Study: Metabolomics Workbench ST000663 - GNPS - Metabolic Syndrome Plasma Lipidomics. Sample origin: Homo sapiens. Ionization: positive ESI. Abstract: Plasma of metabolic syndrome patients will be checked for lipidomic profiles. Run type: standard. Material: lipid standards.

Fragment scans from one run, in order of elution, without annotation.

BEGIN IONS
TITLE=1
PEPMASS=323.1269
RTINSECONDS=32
98.977 100
158.996 88
159.033 86
262.981 63
130.934 61
157.058 43
263.042 42
112.923 36
219.090 34
218.948 29
219.052 29
177.013 26
305.121 23
263.057 21
256.974 21
116.986 19
147.046 18
172.939 17
306.175 17
256.964 16
216.983 14
202.967 14
177.048 13
170.961 13
159.066 12
219.017 12
286.794 11
280.098 11
221.092 10
202.957 9
192.928 9
202.938 5
175.084 4
END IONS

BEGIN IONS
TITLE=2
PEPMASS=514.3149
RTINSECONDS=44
415.216 100
100.113 31
479.101 29
463.002 29
394.012 26
119.088 25
332.990 24
347.896 19
367.983 13
331.994 12
347.944 6
END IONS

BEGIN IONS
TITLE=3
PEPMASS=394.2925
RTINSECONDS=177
394.298 100
151.028 91
150.027 83
289.989 80
195.123 73
149.025 69
229.926 57
152.033 52
271.972 52
377.316 37
273.952 31
377.341 31
271.944 29
247.938 27
133.084 27
270.946 21
246.023 20
377.290 18
187.917 17
315.922 17
289.949 16
151.092 15
377.324 12
289.972 11
274.935 10
229.940 10
169.033 8
168.035 8
89.063 7
98.976 6
END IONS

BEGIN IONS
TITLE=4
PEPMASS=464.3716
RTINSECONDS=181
464.367 100
429.088 84
431.082 74
74.098 60
447.104 42
429.374 41
207.032 40
88.114 30
343.007 29
429.356 25
223.062 24
297.993 20
149.046 19
255.974 19
225.031 18
343.992 15
147.030 14
299.932 12
341.028 9
447.086 8
343.025 7
281.052 7
117.075 5
END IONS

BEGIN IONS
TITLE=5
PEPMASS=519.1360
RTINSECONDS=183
281.052 100
415.036 65
265.043 24
503.102 17
299.064 16
421.087 15
414.894 15
398.983 15
341.015 14
149.050 14
312.921 13
290.858 13
266.873 12
147.069 11
324.992 10
281.074 9
250.950 9
416.898 8
326.956 7
129.060 6
248.985 6
END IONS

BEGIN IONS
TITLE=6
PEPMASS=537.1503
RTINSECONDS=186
371.100 100
355.070 79
372.948 23
281.053 22
223.063 16
266.999 11
417.162 9
END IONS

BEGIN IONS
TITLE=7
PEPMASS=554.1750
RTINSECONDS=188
371.100 100
355.069 63
223.064 22
554.176 22
281.051 21
266.998 14
297.084 7
285.011 6
519.140 6
207.031 6
429.089 5
537.155 4
341.016 4
END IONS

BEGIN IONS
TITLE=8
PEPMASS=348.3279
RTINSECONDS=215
348.326 100
295.227 80
331.248 34
277.217 30
313.236 14
113.059 10
98.983 8
259.204 8
185.115 8
331.282 8
313.281 8
86.096 7
165.130 7
95.085 7
313.153 6
171.103 6
176.989 5
139.113 5
125.093 4
112.074 4
231.207 4
81.081 4
121.102 4
254.990 3
147.114 3
END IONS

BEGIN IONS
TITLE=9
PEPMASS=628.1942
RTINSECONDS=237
371.101 100
355.070 94
628.193 66
445.119 28
223.063 24
281.051 19
266.999 17
341.018 17
429.088 16
297.082 8
593.157 8
611.166 6
207.032 5
285.010 5
299.062 4
END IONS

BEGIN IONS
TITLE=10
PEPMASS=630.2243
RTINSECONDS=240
373.099 100
357.067 85
355.072 54
371.103 52
372.103 37
356.068 35
447.117 35
223.064 24
431.085 18
595.158 17
343.015 16
281.052 16
268.996 16
283.050 14
266.998 13
445.115 13
225.063 13
446.122 13
613.166 10
224.066 9
341.020 9
299.075 9
342.019 8
282.051 7
268.007 6
287.006 6
429.091 5
297.084 5
73.046 4
298.088 4
END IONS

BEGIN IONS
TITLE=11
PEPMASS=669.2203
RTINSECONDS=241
669.218 100
59.063 17
279.092 13
667.117 2
530.815 1
END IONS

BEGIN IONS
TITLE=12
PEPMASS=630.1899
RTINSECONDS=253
630.197 100
373.098 78
357.069 68
355.069 55
371.102 47
447.118 28
372.103 24
356.074 23
595.153 15
223.063 13
281.052 11
267.004 9
283.047 8
446.120 7
224.069 7
225.066 6
343.007 6
299.082 5
282.047 5
429.084 4
268.998 4
267.994 3
END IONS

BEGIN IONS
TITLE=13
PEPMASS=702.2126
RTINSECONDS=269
702.210 100
355.069 50
371.099 48
341.019 38
429.088 35
445.127 31
281.047 17
223.061 12
267.004 10
667.169 10
297.083 6
463.130 6
207.036 5
315.101 5
519.122 4
73.050 4
359.026 3
685.162 2
685.188 2
339.036 2
597.832 2
END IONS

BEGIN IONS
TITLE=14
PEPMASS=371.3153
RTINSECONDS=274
268.980 100
166.952 31
310.942 27
326.003 26
129.055 24
266.973 19
194.955 17
298.994 13
59.062 9
251.026 6
END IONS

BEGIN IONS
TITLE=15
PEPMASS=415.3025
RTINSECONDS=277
256.976 100
303.092 79
398.238 59
190.909 39
214.953 33
354.934 11
88.117 11
309.305 10
294.921 10
END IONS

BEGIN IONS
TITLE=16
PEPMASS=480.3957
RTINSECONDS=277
88.113 100
480.393 80
463.121 58
89.116 54
223.060 46
281.049 43
463.378 31
297.089 30
355.079 29
371.097 27
225.047 27
372.960 20
167.050 16
341.012 15
332.013 15
378.020 12
209.899 9
102.124 6
90.094 6
420.009 4
END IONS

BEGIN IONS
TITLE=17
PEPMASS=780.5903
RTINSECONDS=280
780.591 100
173.150 4
END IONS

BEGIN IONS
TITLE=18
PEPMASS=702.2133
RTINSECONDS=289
355.070 100
702.212 98
371.101 91
429.088 68
445.120 64
341.018 41
281.051 27
223.063 24
667.175 22
297.082 16
266.999 15
359.028 7
519.137 6
299.061 5
285.010 5
315.093 5
207.032 4
END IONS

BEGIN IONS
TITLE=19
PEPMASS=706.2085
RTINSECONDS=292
706.213 100
357.069 25
373.101 23
431.088 15
359.067 14
433.086 13
447.122 13
449.119 13
671.171 13
375.098 13
343.017 12
358.071 11
432.086 10
356.073 10
374.099 9
448.119 9
372.101 9
355.070 8
283.050 8
371.100 7
223.064 5
341.020 4
446.120 4
299.080 4
225.062 4
281.052 4
342.020 4
282.052 4
344.019 4
345.011 4
430.091 3
224.065 3
268.997 3
445.123 3
429.087 3
266.997 2
END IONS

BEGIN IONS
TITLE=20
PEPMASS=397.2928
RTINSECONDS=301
397.291 100
256.964 49
173.042 39
216.947 26
150.027 21
149.023 19
352.352 14
285.161 13
380.214 12
190.919 8
150.040 7
267.972 7
197.067 6
173.030 5
155.030 5
END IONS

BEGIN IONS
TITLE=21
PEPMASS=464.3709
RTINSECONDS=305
464.376 100
74.098 62
341.012 24
429.081 21
447.125 16
149.046 15
343.017 14
88.111 13
223.061 13
149.022 13
299.944 12
435.329 11
343.008 6
117.074 6
419.307 4
END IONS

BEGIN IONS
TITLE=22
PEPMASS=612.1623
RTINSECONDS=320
281.049 100
355.069 90
612.165 80
297.083 66
299.060 31
223.063 26
595.141 21
373.081 12
267.001 7
265.027 5
207.030 4
END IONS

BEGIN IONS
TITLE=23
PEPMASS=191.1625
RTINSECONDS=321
191.161 100
134.099 55
154.980 51
113.956 44
130.933 32
156.110 30
98.975 23
59.058 23
57.089 13
172.990 8
59.049 5
END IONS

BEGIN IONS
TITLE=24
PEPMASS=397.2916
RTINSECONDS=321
397.289 100
256.968 40
274.978 39
262.157 33
285.168 30
173.042 26
380.213 25
149.024 20
216.950 20
274.936 17
155.031 12
352.353 10
252.904 8
232.901 8
150.026 6
274.950 4
250.966 4
187.918 3
98.974 3
END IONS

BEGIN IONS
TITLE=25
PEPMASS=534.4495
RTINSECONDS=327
397.043 100
534.447 77
88.112 71
439.125 47
445.090 20
517.219 15
363.166 12
429.985 7
291.159 6
END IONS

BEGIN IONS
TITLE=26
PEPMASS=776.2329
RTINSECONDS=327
776.235 100
371.101 33
355.070 32
429.090 21
445.119 18
741.192 17
503.111 16
341.020 13
281.050 12
297.078 8
359.030 6
415.039 6
223.063 5
519.133 5
267.006 5
266.994 4
299.061 3
389.108 3
147.066 2
324.981 2
389.131 2
741.231 1
END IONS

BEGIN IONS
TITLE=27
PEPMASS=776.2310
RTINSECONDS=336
776.233 100
371.101 51
355.070 50
445.120 29
429.088 28
741.194 21
341.017 18
503.105 18
281.051 17
297.081 8
223.064 7
266.999 7
519.138 6
299.062 4
415.037 3
389.112 3
359.028 3
END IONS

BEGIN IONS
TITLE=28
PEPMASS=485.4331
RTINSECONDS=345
485.434 100
214.999 44
59.062 35
215.027 32
383.018 28
278.973 28
320.977 27
321.001 25
172.979 24
365.008 21
339.027 20
293.036 19
216.976 18
260.953 16
321.020 15
233.009 15
302.964 14
302.978 12
276.980 11
412.269 11
172.942 11
304.943 10
260.971 9
234.978 8
365.029 8
362.950 8
356.206 8
258.979 7
136.926 6
190.990 6
425.008 6
388.268 5
362.933 5
363.027 5
320.968 5
127.080 5
END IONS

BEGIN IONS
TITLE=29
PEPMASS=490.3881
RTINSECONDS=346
100.113 100
490.382 72
371.245 51
473.149 48
401.016 15
473.237 10
393.313 9
318.114 8
147.040 7
370.209 6
END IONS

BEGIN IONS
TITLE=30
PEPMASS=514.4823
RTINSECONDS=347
88.112 100
514.484 67
149.025 7
END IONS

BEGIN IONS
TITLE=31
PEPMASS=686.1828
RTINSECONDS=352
686.181 100
355.070 80
371.102 61
281.051 14
429.090 12
266.997 9
445.120 8
223.063 7
341.020 6
373.080 5
299.057 5
285.008 4
END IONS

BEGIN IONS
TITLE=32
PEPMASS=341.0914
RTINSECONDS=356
265.059 100
247.052 97
152.061 87
296.969 85
236.986 76
165.072 63
280.963 62
158.905 46
159.034 31
91.056 12
END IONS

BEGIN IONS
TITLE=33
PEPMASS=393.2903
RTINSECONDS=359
393.289 100
150.026 81
149.022 80
151.030 45
322.258 23
281.164 21
168.041 18
347.292 12
167.032 12
280.163 9
169.034 8
376.248 6
289.963 5
58.074 4
END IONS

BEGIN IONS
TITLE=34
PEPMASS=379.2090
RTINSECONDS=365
214.956 100
232.968 43
149.024 16
256.964 13
172.944 11
276.972 10
258.954 10
274.976 7
END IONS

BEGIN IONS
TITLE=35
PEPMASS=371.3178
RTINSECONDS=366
268.976 100
166.949 34
59.064 17
265.015 17
164.954 17
267.001 13
162.931 10
326.001 10
129.052 9
184.959 7
355.064 5
311.030 5
298.980 5
END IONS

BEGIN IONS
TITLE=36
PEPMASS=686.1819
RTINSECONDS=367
355.070 100
686.181 88
371.100 82
281.051 23
223.064 11
297.083 11
266.999 10
429.088 10
373.082 8
299.061 5
341.016 4
END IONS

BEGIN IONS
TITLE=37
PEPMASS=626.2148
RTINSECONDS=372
371.096 100
355.071 80
445.120 42
441.839 42
281.054 25
223.062 23
267.007 8
268.988 4
266.990 4
END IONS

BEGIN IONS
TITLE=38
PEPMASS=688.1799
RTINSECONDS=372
688.179 100
357.066 51
355.072 37
373.102 29
371.106 24
431.091 23
281.054 21
356.064 16
283.050 12
297.084 12
225.060 10
430.096 9
223.062 9
356.085 8
429.100 8
282.056 8
372.105 8
343.025 7
224.063 7
298.081 6
299.082 6
209.026 5
341.012 5
565.831 4
342.016 3
449.106 3
671.159 3
375.929 3
266.994 2
372.117 2
375.076 2
END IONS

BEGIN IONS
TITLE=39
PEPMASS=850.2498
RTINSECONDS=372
850.250 100
355.070 55
371.102 39
445.119 25
429.088 22
815.213 20
341.018 13
281.051 12
503.108 7
266.999 5
297.082 5
223.064 5
519.140 4
577.126 3
299.062 3
359.028 3
415.039 3
END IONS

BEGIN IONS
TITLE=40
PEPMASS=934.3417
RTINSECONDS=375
934.331 100
102.129 21
100.115 12
874.185 10
874.153 8
428.048 1
353.046 1
END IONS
